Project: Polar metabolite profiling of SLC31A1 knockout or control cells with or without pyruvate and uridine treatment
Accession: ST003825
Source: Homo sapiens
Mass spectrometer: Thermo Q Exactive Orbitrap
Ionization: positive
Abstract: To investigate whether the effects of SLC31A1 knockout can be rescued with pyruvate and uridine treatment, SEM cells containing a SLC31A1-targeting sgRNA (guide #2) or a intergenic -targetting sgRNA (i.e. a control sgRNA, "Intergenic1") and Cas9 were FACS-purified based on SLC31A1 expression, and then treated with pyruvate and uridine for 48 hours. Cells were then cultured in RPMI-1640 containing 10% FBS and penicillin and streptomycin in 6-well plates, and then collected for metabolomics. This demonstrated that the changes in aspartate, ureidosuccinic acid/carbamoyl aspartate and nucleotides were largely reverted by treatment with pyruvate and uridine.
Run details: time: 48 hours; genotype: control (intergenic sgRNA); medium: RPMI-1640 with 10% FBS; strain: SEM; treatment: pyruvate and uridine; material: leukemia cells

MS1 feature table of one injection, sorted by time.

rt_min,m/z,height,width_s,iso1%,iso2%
3.52,211.169,4.1e4,77,-,-
3.52,432.278,3.4e4,19,-,-
3.55,128.090,5.6e4,15,-,-
3.55,143.154,3.5e4,21,-,-
3.57,178.050,7.6e4,27,-,-
3.57,237.196,4.8e4,21,-,-
3.57,290.268,4.5e4,77,-,-
3.57,721.501,4.0e4,41,-,-
3.57,274.092,3.6e4,13,-,-
3.57,283.092,3.5e4,6,-,-
3.57,251.046,3.3e4,12,-,-
3.57,215.139,3.3e4,12,-,-
3.57,171.185,3.2e4,18,-,-
3.60,869.937,9.9e4,143,-,-
3.60,257.185,8.1e4,9,-,-
3.60,90.547,3.1e4,44,-,-
3.62,151.086,2.5e5,72,-,-
3.62,257.088,1.4e5,24,-,-
3.62,90.108,4.4e4,7,-,-
3.62,140.034,3.7e4,25,-,-
3.62,199.027,3.7e4,13,-,-
3.64,230.066,2.9e5,21,-,-
3.64,150.112,1.8e5,13,-,-
3.64,229.118,1.1e5,24,-,-
3.64,445.727,5.9e4,55,-,-
3.64,352.320,5.3e4,72,-,-
3.64,147.055,5.0e4,81,-,-
3.64,161.165,4.1e4,15,-,-
3.64,400.252,3.6e4,19,-,-
3.64,134.081,3.0e4,43,-,-
3.67,215.066,7.5e4,40,-,-
3.67,207.124,5.1e4,21,-,-
3.67,209.102,4.6e4,37,-,-
3.67,132.102,4.0e4,19,-,-
3.67,136.021,3.9e4,16,-,-
3.67,403.303,3.6e4,32,-,-
3.67,206.083,3.4e4,24,-,-
3.67,156.102,3.2e4,44,-,-
3.67,180.102,3.2e4,25,-,-
3.67,162.055,2.8e4,19,-,-
3.69,154.050,9.3e4,31,-,-
3.69,169.085,5.3e4,10,-,-
3.69,294.226,4.8e4,56,-,-
3.69,114.055,4.7e4,38,-,-
3.69,272.087,4.1e4,18,-,-
3.69,230.102,3.4e4,44,-,-
3.69,253.191,3.3e4,24,-,-
3.69,312.114,3.2e4,15,-,-
3.69,192.138,2.9e4,12,-,-
3.72,72.044,3.8e4,37,-,-
3.74,74.060,3.6e5,10,-,-
3.74,268.104,2.9e5,19,-,-
3.74,179.081,1.5e5,18,-,-
3.74,241.150,5.1e4,27,-,-
3.74,266.113,4.4e4,15,-,-
3.74,203.062,3.2e4,27,-,-
3.74,167.089,2.9e4,15,-,-
3.77,215.102,2.5e5,65,-,-
3.77,341.096,2.0e5,66,15,-
3.77,265.062,8.2e4,44,-,-
3.77,870.938,4.8e4,90,-,-
3.77,228.232,3.8e4,35,-,-
3.77,157.170,3.0e4,6,-,-
3.79,270.096,1.3e5,44,-,-
3.79,482.403,4.2e4,16,-,-
3.79,226.118,3.8e4,34,-,-
3.79,355.063,3.3e4,41,-,-
3.79,230.175,3.2e4,10,-,-
3.82,90.108,7.3e4,7,-,-
3.82,180.066,3.4e4,19,-,-
3.82,84.508,3.1e4,59,-,-
3.82,217.070,3.0e4,13,-,-
3.84,144.175,4.8e4,44,-,-
3.84,200.092,4.8e4,66,-,-
3.84,311.185,4.0e4,10,-,-
3.84,502.003,3.8e4,16,-,-
3.84,136.112,2.7e4,15,-,-
3.87,257.095,7.9e4,28,-,-
3.87,140.126,3.5e4,31,-,-
3.89,269.076,5.4e4,21,-,-
3.89,369.108,4.5e4,28,-,-
3.89,143.154,3.1e4,15,-,-
3.89,871.935,2.8e4,13,-,-
3.92,257.058,8.3e4,56,-,-
3.92,335.005,5.6e4,22,-,-
3.92,431.034,3.9e4,47,-,-
3.92,128.143,3.9e4,19,-,-
3.92,193.061,3.8e4,24,-,-
3.92,277.200,3.6e4,37,-,-
3.92,157.049,3.5e4,22,-,-
3.92,216.106,3.0e4,16,-,-
3.92,241.070,2.8e4,10,-,-
3.94,257.065,2.0e5,52,-,-
3.94,257.062,2.0e5,58,-,-
3.94,258.074,2.0e5,59,-,-
3.94,257.091,2.0e5,41,-,-
3.94,256.968,7.7e4,55,-,-
3.94,146.045,6.8e4,12,-,-
3.94,285.053,5.8e4,24,-,-
3.94,445.935,5.7e4,9,-,-
3.94,312.114,4.4e4,25,-,-
3.94,237.087,3.7e4,19,-,-
3.94,371.314,2.7e4,12,-,-
3.96,157.097,3.9e5,24,-,-
3.96,413.993,2.3e5,43,-,-
3.96,243.061,6.4e4,52,-,-
3.96,164.055,6.0e4,22,-,-
3.96,100.076,3.7e4,27,-,-
3.96,377.165,3.1e4,13,-,-
3.99,180.077,3.5e4,13,-,-
3.99,172.097,3.0e4,46,-,-
4.01,125.071,4.1e5,40,-,-
4.01,89.996,3.6e5,19,-,-
4.01,414.224,5.1e4,27,-,-
4.01,231.069,3.0e4,9,-,-
4.01,167.034,3.0e4,38,-,-
4.01,180.078,2.7e4,12,-,-
4.04,164.067,3.7e4,19,-,-
4.06,210.133,2.5e5,25,-,-
4.06,260.084,5.5e4,49,-,-
4.06,210.043,5.1e4,52,-,-
4.06,445.107,4.2e4,64,-,-
4.06,101.060,4.2e4,62,-,-
4.06,187.071,3.8e4,22,-,-
4.06,150.026,3.8e4,123,-,-
4.06,185.165,3.7e4,19,-,-
4.06,308.096,3.4e4,25,-,-
4.06,142.086,3.4e4,21,-,-
4.06,373.122,3.1e4,7,-,-
4.06,164.082,3.1e4,19,-,-
4.11,327.117,5.0e4,21,-,-
4.11,156.085,3.4e4,44,-,-
4.11,815.628,3.3e4,30,-,-
4.11,681.476,3.2e4,16,-,-
4.11,294.115,2.9e4,18,-,-
4.14,252.098,3.2e4,27,-,-
4.14,194.085,2.8e4,9,-,-
4.14,329.097,2.8e4,10,-,-
4.16,286.091,1.9e5,21,-,-
4.16,203.055,1.5e5,41,-,-
4.16,256.969,4.6e4,27,-,-
4.19,218.138,7.9e4,24,-,-
4.19,810.002,7.8e4,18,-,-
4.19,278.086,6.1e4,22,-,-
4.19,347.107,5.3e4,27,-,-
4.19,794.598,4.4e4,49,-,-
4.19,148.087,4.4e4,53,-,-
4.19,227.066,3.3e4,19,-,-
4.19,193.143,3.2e4,7,-,-
4.19,239.127,3.0e4,19,-,-
4.19,230.175,2.8e4,19,-,-
4.21,120.065,3.1e5,13,-,-
4.21,174.076,1.8e5,81,-,-
4.21,184.108,8.4e4,24,-,-
4.21,262.201,4.7e4,21,-,-
4.21,271.045,4.3e4,50,-,-
4.21,163.133,2.8e4,19,-,-
4.21,222.031,2.7e4,28,-,-
4.24,414.033,1.6e5,15,-,-
4.24,306.081,5.7e4,27,-,-
4.24,128.034,5.6e4,38,-,-
4.24,113.023,2.7e4,12,-,-
4.26,718.568,4.6e4,37,-,-
4.26,192.138,3.5e4,10,-,-
4.26,388.252,3.1e4,15,-,-
4.28,413.784,5.9e4,35,-,-
4.28,188.055,3.9e4,21,-,-
4.28,403.003,3.9e4,25,-,-
4.28,131.034,3.7e4,33,-,-
4.28,136.112,3.6e4,24,-,-
4.28,216.106,2.9e4,16,-,-
4.28,290.094,2.9e4,30,-,-
4.28,336.022,2.8e4,43,-,-
4.28,110.060,2.7e4,7,-,-
4.31,115.086,4.7e4,9,-,-
4.31,185.100,4.1e4,19,-,-
4.33,256.081,3.8e4,38,-,-
4.33,904.584,3.5e4,27,-,-
4.33,750.533,3.1e4,13,-,-
4.33,785.580,3.0e4,9,-,-
4.33,681.475,2.8e4,7,-,-
4.36,414.232,6.8e4,43,-,-
4.36,394.287,5.7e4,35,-,-
4.36,576.002,5.3e4,27,-,-
4.36,185.083,4.2e4,22,-,-
4.36,367.077,3.5e4,7,-,-
4.36,438.377,3.3e4,13,-,-
4.38,192.087,2.3e5,27,9,-
4.38,246.097,4.4e4,64,-,-
4.38,706.531,3.4e4,25,-,-
4.38,780.582,2.9e4,9,-,-
4.38,838.621,2.8e4,12,-,-
4.41,212.103,1.5e5,18,-,-
4.41,180.065,4.1e4,41,-,-
4.41,140.070,3.9e4,81,-,-
4.41,311.185,3.9e4,16,-,-
4.41,245.076,3.6e4,16,-,-
4.41,215.139,3.5e4,6,-,-
4.41,128.143,3.4e4,25,-,-
4.41,146.117,3.3e4,18,-,-
